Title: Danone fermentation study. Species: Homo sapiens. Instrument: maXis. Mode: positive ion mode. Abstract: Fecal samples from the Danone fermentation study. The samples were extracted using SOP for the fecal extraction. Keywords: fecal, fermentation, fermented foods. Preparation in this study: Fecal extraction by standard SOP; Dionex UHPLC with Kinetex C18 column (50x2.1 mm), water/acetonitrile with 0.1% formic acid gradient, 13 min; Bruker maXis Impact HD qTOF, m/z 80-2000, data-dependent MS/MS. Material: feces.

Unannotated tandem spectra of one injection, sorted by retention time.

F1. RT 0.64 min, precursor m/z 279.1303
"ProductMz","intensity"
"116.0704","999"
"136.0751","887"
"262.1094","226"
"137.0618","133"
"130.0633","112"
"215.1372","101"
"234.1173","88"
"237.0791","88"
"251.0468","88"
"219.0451","80"
"165.0632","73"
"173.0467","73"
"95.0460","71"
"184.0933","71"
"277.1907","69"
"151.0822","64"
"163.0281","64"
"255.9313","64"
"91.0615","62"
"204.0694","62"
"171.0331","58"
"197.0536","58"

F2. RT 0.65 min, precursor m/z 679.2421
"ProductMz","intensity"
"365.1354","999"
"337.1029","552"
"366.1411","334"
"338.1094","115"
"185.0816","77"
"337.0591","60"
"533.7914","51"
"139.9794","49"
"321.1038","49"
"415.4278","46"
"172.0568","43"
"525.9736","43"
"157.0889","42"
"244.1005","42"
"354.1360","42"
"364.7683","42"
"411.1328","42"
"169.0707","39"
"435.9743","39"
"471.2032","36"
"321.9742","35"
"457.1176","35"

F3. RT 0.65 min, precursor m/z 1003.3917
"ProductMz","intensity"
"143.0709","999"
"221.1026","780"
"203.0898","628"
"383.1525","496"
"441.1904","225"
"204.0976","187"
"279.1487","170"
"545.2193","170"
"790.3048","170"
"145.0530","139"
"401.1613","125"
"405.1403","125"
"144.0618","114"
"710.5208","111"
"97.0265","108"
"384.1633","104"
"605.2727","104"
"167.0715","97"
"253.1034","97"
"332.1078","97"
"819.2032","97"
"117.0532","87"

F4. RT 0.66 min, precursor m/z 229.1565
"ProductMz","intensity"
"229.1545","999"
"105.0331","218"
"149.0612","215"
"135.9431","133"
"186.9489","106"
"212.1063","100"
"179.0722","97"
"211.0960","97"
"97.0463","94"
"123.0367","94"
"121.9659","91"
"183.0920","85"
"109.0644","79"
"126.0489","79"
"130.0931","79"
"200.1327","79"
"166.0877","76"
"98.9748","61"
"185.0718","58"
"197.0853","54"
"143.0627","48"
"171.0345","48"

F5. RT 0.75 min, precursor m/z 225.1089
"ProductMz","intensity"
"225.1101","999"
"206.0996","110"
"81.0357","99"
"157.0831","76"
"219.0019","76"
"125.0681","74"
"146.0614","74"
"147.0856","74"
"211.9035","72"
"115.0415","67"
"163.0013","67"
"181.0934","65"
"154.9406","63"
"178.0674","63"
"119.0871","61"
"149.1089","58"
"167.0826","58"
"176.0674","58"
"95.0471","54"
"99.0430","54"
"139.0059","49"
"206.0716","49"

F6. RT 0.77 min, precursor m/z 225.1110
"ProductMz","intensity"
"225.1132","999"
"206.0751","137"
"212.0823","115"
"144.0627","98"
"205.0312","84"
"149.1070","78"
"121.9505","76"
"207.0634","76"
"173.0165","70"
"179.9789","70"
"89.9320","67"
"113.9453","64"
"183.0609","64"
"197.0750","64"
"176.0738","62"
"208.0907","62"
"114.9378","56"
"219.0125","56"
"105.0335","53"
"157.0775","53"
"178.0534","53"
"114.0536","50"

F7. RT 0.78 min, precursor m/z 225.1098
"ProductMz","intensity"
"225.1098","999"
"189.0310","67"
"200.9754","60"
"215.0634","56"
"95.0579","49"
"203.0011","49"
"202.0880","47"
"157.0850","46"
"140.0557","44"
"179.1152","44"
"206.0705","44"
"179.1427","42"
"158.0743","40"
"162.0914","40"
"154.9429","39"
"161.9550","39"
"167.1420","39"
"207.1408","39"
"153.0864","37"
"180.0648","35"
"221.0103","35"
"137.0245","33"

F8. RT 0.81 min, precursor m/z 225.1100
"ProductMz","intensity"
"225.1096","999"
"149.0584","131"
"153.0476","97"
"163.0757","92"
"95.0552","85"
"206.1193","83"
"161.0726","78"
"197.9904","74"
"207.0694","64"
"164.1070","62"
"107.9500","60"
"215.0253","60"
"180.1129","58"
"214.0943","55"
"207.1384","53"
"120.0814","51"
"121.1012","51"
"178.0825","48"
"105.0341","46"
"179.1130","46"
"184.9837","46"
"159.9690","44"

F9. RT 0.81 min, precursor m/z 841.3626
"ProductMz","intensity"
"143.0688","999"
"203.0903","821"
"221.1009","592"
"441.2008","515"
"127.0424","252"
"185.0772","246"
"97.0308","239"
"279.1467","202"
"383.1562","172"
"528.7571","135"
"560.3039","135"
"280.1502","118"
"603.2637","114"
"551.0549","111"
"476.5516","108"
"167.0758","104"
"567.0679","104"
"182.9918","94"
"222.1017","94"
"466.9505","94"
"517.6659","94"
"529.1276","94"

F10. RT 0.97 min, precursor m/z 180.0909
"ProductMz","intensity"
"171.0854","999"
"180.0908","993"
"125.0949","101"
"143.1038","80"
"155.0338","38"

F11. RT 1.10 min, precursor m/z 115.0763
"ProductMz","intensity"
"115.0740","999"
"97.0656","608"
"91.9423","405"
"96.0742","351"
"109.9601","243"

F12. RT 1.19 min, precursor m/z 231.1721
"ProductMz","intensity"
"105.0334","999"
"120.0839","914"
"215.0201","787"
"154.0892","765"
"153.0896","616"
"159.0975","616"
"204.0314","616"
"162.9874","595"
"116.0724","574"
"117.0722","574"
"152.0566","553"
"209.0212","553"
"197.0101","532"
"219.0546","532"
"216.1448","510"
"215.0652","468"
"168.9867","446"
"217.0730","425"
"86.0954","383"
"202.0223","383"

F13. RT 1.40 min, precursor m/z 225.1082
"ProductMz","intensity"
"225.1080","999"
"126.0534","146"
"151.0391","87"
"185.9956","84"
"197.0265","79"
"183.1016","64"
"211.0404","64"
"124.0959","59"
"164.0678","56"
"179.9809","56"
"136.9324","54"
"159.9694","54"
"105.0307","49"
"220.9976","49"
"196.9877","46"
"207.0845","46"

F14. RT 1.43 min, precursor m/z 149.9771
"ProductMz","intensity"
"149.9764","999"
"105.0329","156"
"132.0022","151"
"106.0371","82"
"131.0519","72"
"133.9618","64"
"138.0530","55"
"110.0131","54"
"134.9528","52"
"147.0583","42"
"107.1076","39"
"140.9499","39"
"77.0355","37"
"109.0502","32"
"122.0235","32"

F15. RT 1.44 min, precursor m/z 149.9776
"ProductMz","intensity"
"149.9775","999"
"105.0331","409"
"146.0325","105"
"77.0384","46"
"106.0340","46"
"141.0970","46"
"131.9725","41"
"134.0990","41"
"87.0138","36"
"118.9355","33"
"131.0479","33"
"120.9468","30"
"134.9518","30"
"84.9573","28"
"103.9972","28"
"109.0613","28"
"143.0297","26"

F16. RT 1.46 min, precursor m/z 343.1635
"ProductMz","intensity"
"163.0764","999"
"105.0341","220"
"164.0759","183"
"183.0936","45"
"167.0547","44"
"277.0565","42"
"275.0900","39"
"147.0370","37"
"91.0458","33"
"153.1275","33"
"181.0825","33"
"225.0867","31"
"250.1355","31"
"116.0593","30"
"139.0777","30"
"168.0516","30"
"206.0765","30"

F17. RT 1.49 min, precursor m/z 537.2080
"ProductMz","intensity"
"337.1051","999"
"338.1068","164"
"225.1058","158"
"379.7802","47"
"183.0258","42"
"337.0581","41"
"337.1812","31"
"449.1364","31"
"393.1558","30"
"408.9417","30"

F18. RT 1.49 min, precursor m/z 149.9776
"ProductMz","intensity"
"149.9778","999"
"105.0345","553"
"106.0341","115"
"129.0341","97"
"78.0435","86"
"95.0381","86"
"123.0782","77"
"121.0280","74"
"109.0431","56"
"122.0179","47"

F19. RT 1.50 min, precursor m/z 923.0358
"ProductMz","intensity"
"789.9929","999"
"677.9781","743"
"565.9680","325"
"321.9299","186"
"678.9769","157"
"341.9343","148"
"175.9872","111"
"246.9231","104"
"227.9310","100"
"790.9962","91"
"322.9313","89"
"431.9489","89"
"247.9278","88"
"342.9208","88"
"247.9002","82"
"299.9238","82"
"545.9629","82"
"566.9233","71"
"250.9175","70"
"229.9244","68"
"268.9241","68"
"453.8515","68"

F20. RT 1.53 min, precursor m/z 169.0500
"ProductMz","intensity"
"169.0477","999"
"141.0534","209"
"159.0746","142"
"151.0712","119"
"126.0339","93"
"139.0473","84"
"158.0385","72"
"84.9608","67"
"109.0276","64"
"123.0062","58"
"123.0799","55"
"126.9855","52"

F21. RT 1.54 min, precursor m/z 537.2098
"ProductMz","intensity"
"337.1050","999"
"338.1092","251"
"225.1092","113"

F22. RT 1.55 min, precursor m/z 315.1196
"ProductMz","intensity"
"149.0594","999"
"105.0335","131"
"150.0634","104"

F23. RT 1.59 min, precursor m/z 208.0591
"ProductMz","intensity"
"162.0548","999"
"190.0497","221"
"138.0283","72"
"132.0444","66"
"161.0635","66"
"84.9594","61"
"105.0355","61"
"111.0792","61"
"201.0030","61"
"135.0804","56"
"106.0388","54"
"149.0579","52"
"195.0784","52"
"163.0575","50"
"164.1039","47"
"166.1179","47"
"149.0951","41"
"163.1260","38"
"177.0629","38"
"95.0476","36"

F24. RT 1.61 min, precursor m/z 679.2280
"ProductMz","intensity"
"365.1354","999"
"337.1036","411"
"366.1385","151"
"338.1100","98"
"243.1250","53"
"484.0654","38"
"527.5103","38"
"117.0850","37"
"279.1428","37"
"578.6017","37"
"677.3173","36"
"305.3398","35"
"616.0667","35"
"551.9221","33"
"561.2833","33"
"253.9823","32"
"380.8855","32"
"337.1910","31"

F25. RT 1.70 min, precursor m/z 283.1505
"ProductMz","intensity"
"283.1497","999"
"219.9274","117"
"173.0541","96"
"208.1158","93"
"184.0849","76"
"205.1262","76"
"281.1997","76"
"195.1208","73"
"191.0666","70"
"219.0897","70"
"258.9223","70"
"133.1046","67"
"190.1196","67"
"123.0427","64"
"125.0614","64"
"162.0514","64"
"181.0018","64"
"275.0836","64"
"82.9775","61"
"149.1065","61"
"241.0004","61"
"259.0364","61"

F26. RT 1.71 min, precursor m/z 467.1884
"ProductMz","intensity"
"467.1908","999"
"331.0818","179"
"268.0327","109"
"233.0827","101"
"297.1647","92"
"229.0737","89"
"321.1583","89"
"324.0816","84"
"337.0965","77"
"233.0417","72"
"285.0738","72"
"371.0837","70"
"149.0609","68"
"321.7463","68"
"356.0723","68"
"208.9829","65"
"280.0749","65"
"327.0175","63"
"148.0661","60"
"265.0330","55"
"296.2310","55"
"361.1213","55"

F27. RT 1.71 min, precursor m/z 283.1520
"ProductMz","intensity"
"283.1492","999"
"265.1338","125"
"137.1088","118"
"148.9578","118"
"251.0966","108"
"204.0758","101"
"217.0149","98"
"115.0755","84"
"204.0545","84"
"202.0836","81"
"242.0799","81"
"259.0497","81"
"89.0594","71"
"97.0992","71"
"267.0500","71"
"121.0654","67"
"131.0720","67"
"199.1127","67"
"225.0377","64"
"167.1414","61"
"240.0255","61"
"192.9569","54"

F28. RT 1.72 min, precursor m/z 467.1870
"ProductMz","intensity"
"467.1885","999"
"287.1261","109"
"231.0863","73"
"378.0503","71"
"337.1160","68"
"221.0609","66"
"424.0991","58"
"249.0568","56"
"263.0934","56"
"319.0505","56"
"344.0532","54"
"189.0907","53"
"209.0848","53"
"296.8550","49"
"252.0971","46"
"329.0546","46"
"195.0287","44"
"355.0692","44"
"267.1695","42"
"223.0898","41"
"248.2138","41"
"249.1380","41"

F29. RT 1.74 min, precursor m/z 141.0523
"ProductMz","intensity"
"141.0534","999"
"126.0298","205"
"116.9641","156"
"81.0722","92"
"126.9631","86"
"128.0225","80"
"123.0638","74"
"131.9756","58"

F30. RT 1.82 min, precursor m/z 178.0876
"ProductMz","intensity"
"178.0857","999"
"144.0299","108"
"150.0085","99"
"160.0865","99"
"162.0336","89"
"130.0667","76"
"117.0584","73"
"135.0853","64"
"132.0807","51"
